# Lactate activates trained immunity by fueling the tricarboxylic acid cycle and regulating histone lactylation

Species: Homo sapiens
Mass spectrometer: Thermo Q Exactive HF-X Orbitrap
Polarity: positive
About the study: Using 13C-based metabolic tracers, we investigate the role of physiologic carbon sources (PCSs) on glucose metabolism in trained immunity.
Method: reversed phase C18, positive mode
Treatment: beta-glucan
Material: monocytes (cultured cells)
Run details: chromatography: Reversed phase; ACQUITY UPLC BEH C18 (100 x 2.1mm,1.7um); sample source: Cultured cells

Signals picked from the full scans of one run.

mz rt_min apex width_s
545.4876 9.84 8.0e4 8
476.3071 9.84 7.8e4 13
527.3357 9.84 7.1e4 13
426.7717 9.84 7.0e4 10
429.7675 9.86 1.3e5 8
421.2715 9.86 9.9e4 19
461.2627 9.86 8.2e4 6
619.2911 9.89 1.4e5 11
527.6944 9.89 1.3e5 6
521.0670 9.89 1.3e5 8
521.0779 9.89 9.6e4 11
527.7062 9.89 9.5e4 8
524.4192 9.92 1.4e5 7
598.3708 9.94 1.6e5 8
552.3651 9.94 4.2e4 7
628.3954 9.97 8.2e4 20
419.3497 9.97 5.8e4 13
649.4256 9.97 4.9e4 7
435.2733 9.97 4.8e4 14
439.7800 9.97 4.2e4 18
646.4445 9.97 4.0e4 11
474.7933 9.97 3.5e4 14
448.7858 9.97 2.8e4 11
413.7845 10.00 1.6e5 7
565.5651 10.00 1.3e5 7
436.3544 10.00 1.1e5 7
606.5538 10.00 8.2e4 9
418.7747 10.00 7.8e4 11
496.8078 10.00 6.7e4 9
449.3020 10.00 5.6e4 9
586.3845 10.00 5.6e4 9
598.3479 10.00 5.5e4 11
405.7956 10.00 5.4e4 7
642.4106 10.00 5.3e4 11
508.1877 10.00 5.3e4 9
567.3230 10.00 4.4e4 9
411.3079 10.00 3.3e4 9
578.5859 10.00 3.1e4 7
440.7879 10.00 2.6e4 24
403.2321 10.00 2.3e4 29
